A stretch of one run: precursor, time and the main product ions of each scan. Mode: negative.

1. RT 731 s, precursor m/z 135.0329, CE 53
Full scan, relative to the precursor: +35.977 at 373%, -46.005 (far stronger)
[65.0149, 29] [66.0101, 27] [75.0093, 27] [89.0254, 28] [92.0264, 100] [135.0329, 80]

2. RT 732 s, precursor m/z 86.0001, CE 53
[59.5864, 21] [86.0002, 100]

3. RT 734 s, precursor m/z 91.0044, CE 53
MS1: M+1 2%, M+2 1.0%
[67.0183, 100] [76.8970, 97]

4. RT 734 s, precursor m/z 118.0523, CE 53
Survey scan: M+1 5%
[72.0092, 42] [74.0249, 100] [92.0006, 7] [118.0525, 44]

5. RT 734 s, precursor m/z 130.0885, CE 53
[61.9883, 100] [88.0409, 16] [91.9899, 7] [130.0885, 14]

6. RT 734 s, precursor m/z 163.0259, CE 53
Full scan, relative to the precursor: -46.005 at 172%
[65.3314, 58] [65.4236, 59] [67.2516, 78] [67.3131, 74] [73.1048, 76] [91.9904, 100] [97.2648, 76] [101.1876, 78] [112.3428, 68]

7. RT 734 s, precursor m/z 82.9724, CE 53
[61.8506, 63] [66.9593, 100]

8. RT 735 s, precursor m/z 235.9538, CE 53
[56.8446, 6] [57.8619, 7] [61.9883, 100] [64.9613, 7] [69.8666, 8] [89.6880, 8] [91.9907, 15] [102.2463, 8] [105.6221, 9] [131.3368, 9] [135.2887, 9] [149.3939, 8]

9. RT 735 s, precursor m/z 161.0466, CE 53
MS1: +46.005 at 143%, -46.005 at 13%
[58.6109, 60] [62.8162, 54] [71.0215, 56] [75.7389, 61] [91.9887, 100] [91.9935, 85] [118.7604, 72] [126.5138, 62]

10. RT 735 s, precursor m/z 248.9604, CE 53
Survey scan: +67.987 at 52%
[52.1034, 47] [62.2273, 50] [91.9894, 100] [245.2805, 56]

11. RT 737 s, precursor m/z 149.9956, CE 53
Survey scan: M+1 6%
[54.5549, 31] [59.0247, 41] [60.0784, 36] [62.1517, 35] [64.6248, 46] [66.1942, 43] [83.6146, 35] [91.6134, 42] [149.9962, 100]

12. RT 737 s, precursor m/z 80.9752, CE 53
[50.2647, 100] [52.0820, 86] [55.6088, 84] [71.9265, 95]

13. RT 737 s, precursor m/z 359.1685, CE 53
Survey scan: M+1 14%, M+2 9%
[70.9025, 30] [73.0410, 100] [91.9931, 56] [104.0788, 34] [131.0840, 98] [144.1156, 54] [201.1365, 97] [220.8861, 40] [246.7519, 38] [359.1695, 71]

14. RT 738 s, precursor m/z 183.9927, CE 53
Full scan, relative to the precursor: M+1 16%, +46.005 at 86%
[68.9959, 100] [69.9995, 37] [76.9295, 9] [89.1136, 11] [91.9893, 13] [91.9939, 13] [113.9903, 22]

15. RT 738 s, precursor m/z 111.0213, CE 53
[56.0560, 9] [57.1786, 9] [57.7522, 10] [73.4073, 10] [78.9595, 100] [92.6099, 10] [97.7605, 12] [111.0215, 31]

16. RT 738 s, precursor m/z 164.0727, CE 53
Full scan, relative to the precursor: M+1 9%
[51.1920, 71] [61.3262, 100] [67.3884, 69] [87.1314, 94] [91.9913, 90] [107.7976, 93]

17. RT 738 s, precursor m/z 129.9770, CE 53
[61.9882, 100] [67.9243, 9] [88.0409, 15]

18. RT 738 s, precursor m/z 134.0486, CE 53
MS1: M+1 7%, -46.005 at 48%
[56.6980, 27] [63.3777, 21] [67.5809, 20] [75.5243, 21] [91.9923, 22] [107.0375, 54] [134.0489, 100]

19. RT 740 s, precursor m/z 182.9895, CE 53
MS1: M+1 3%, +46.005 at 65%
[68.9958, 100] [112.9871, 27]

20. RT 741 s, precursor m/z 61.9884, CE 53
[61.9883, 100]

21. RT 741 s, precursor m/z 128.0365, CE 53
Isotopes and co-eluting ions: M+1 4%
[50.0866, 4] [53.3704, 5] [56.7224, 4] [67.4915, 4] [68.6740, 4] [72.3802, 4] [91.9930, 8] [104.6285, 6] [104.8856, 5] [124.2131, 5] [128.0367, 100]

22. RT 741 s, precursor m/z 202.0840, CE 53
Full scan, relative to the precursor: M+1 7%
[50.2271, 46] [53.0960, 45] [54.7049, 53] [59.1096, 50] [66.4801, 62] [70.6306, 45] [88.0411, 100] [103.6731, 51] [116.5679, 52] [151.4733, 58]

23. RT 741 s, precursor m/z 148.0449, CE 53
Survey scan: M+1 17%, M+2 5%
[56.8597, 66] [60.1413, 71] [63.7774, 82] [77.7802, 100] [95.2567, 84] [114.3683, 80] [144.7124, 96]

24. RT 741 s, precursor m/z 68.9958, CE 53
[50.8353, 88] [57.9208, 90] [62.9602, 93] [63.1388, 100]

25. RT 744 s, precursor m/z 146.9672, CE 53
[61.9883, 100] [115.0867, 2]

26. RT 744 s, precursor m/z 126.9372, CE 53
[70.1040, 19] [82.9464, 100] [119.9468, 19]

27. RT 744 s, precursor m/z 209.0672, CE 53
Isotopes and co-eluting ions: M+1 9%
[87.3459, 95] [101.9507, 92] [102.8769, 96] [166.7025, 92] [185.9760, 100]

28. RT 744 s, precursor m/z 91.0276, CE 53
[54.0979, 100] [59.1430, 91] [66.2881, 92] [70.5555, 99]

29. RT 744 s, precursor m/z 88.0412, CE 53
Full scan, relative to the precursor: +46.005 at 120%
[56.1696, 13] [62.6967, 13] [88.0411, 100]

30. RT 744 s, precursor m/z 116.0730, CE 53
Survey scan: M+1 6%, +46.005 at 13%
[50.4973, 21] [52.8793, 20] [53.9116, 25] [54.2299, 19] [57.3744, 21] [58.5435, 23] [65.4280, 28] [78.4774, 27] [91.9898, 88] [100.3350, 29] [116.0730, 100]

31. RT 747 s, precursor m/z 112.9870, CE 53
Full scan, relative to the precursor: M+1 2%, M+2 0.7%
[68.9958, 100] [112.9871, 5]

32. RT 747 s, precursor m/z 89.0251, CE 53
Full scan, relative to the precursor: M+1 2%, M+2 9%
[69.0670, 2] [71.0139, 4] [74.0506, 2] [75.9400, 2] [87.0094, 3] [89.0252, 100]

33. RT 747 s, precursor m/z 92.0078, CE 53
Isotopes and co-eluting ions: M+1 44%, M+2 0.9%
[67.5703, 100] [78.4339, 91] [84.5722, 87]

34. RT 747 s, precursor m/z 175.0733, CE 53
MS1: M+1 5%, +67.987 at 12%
[55.0513, 10] [88.0411, 100] [91.9909, 13] [145.0631, 56] [156.1783, 12]

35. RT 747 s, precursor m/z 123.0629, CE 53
[73.9348, 63] [75.0133, 100] [75.9943, 68] [77.0288, 93]

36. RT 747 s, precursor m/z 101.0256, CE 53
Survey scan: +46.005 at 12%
[59.6951, 51] [60.0803, 50] [75.6914, 52] [86.7157, 57] [91.9903, 100]

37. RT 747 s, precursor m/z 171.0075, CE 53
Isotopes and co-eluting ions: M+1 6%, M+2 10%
[55.3376, 5] [61.3483, 6] [78.9594, 100] [111.3253, 5] [114.1320, 6]

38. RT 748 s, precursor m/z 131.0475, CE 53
[57.4706, 57] [67.1159, 58] [69.7235, 55] [76.1998, 75] [86.7204, 86] [86.7258, 64] [91.9918, 100]

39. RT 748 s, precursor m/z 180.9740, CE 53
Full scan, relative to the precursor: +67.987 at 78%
[50.1109, 76] [51.7191, 95] [57.4173, 65] [60.6905, 69] [68.5745, 78] [74.5964, 89] [76.5093, 72] [82.1424, 77] [92.0260, 92] [124.1670, 80] [124.5247, 75] [127.2060, 90] [128.7167, 85] [158.6907, 100] [168.6938, 86]

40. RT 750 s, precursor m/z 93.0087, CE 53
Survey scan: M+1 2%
[65.0146, 85] [66.9634, 52] [93.0106, 100]

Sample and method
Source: Mus musculus
Acquired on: Thermo Q Exactive Orbitrap
Preparation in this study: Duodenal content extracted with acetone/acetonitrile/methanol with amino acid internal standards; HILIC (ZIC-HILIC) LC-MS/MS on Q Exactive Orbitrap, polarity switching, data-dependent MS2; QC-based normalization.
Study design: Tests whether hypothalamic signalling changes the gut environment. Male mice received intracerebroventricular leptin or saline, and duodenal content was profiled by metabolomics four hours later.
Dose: 3 µg per mouse
Time: 4 h after injection
Material: duodenum intestinal content
Treatment: intracerebroventricular leptin
Title: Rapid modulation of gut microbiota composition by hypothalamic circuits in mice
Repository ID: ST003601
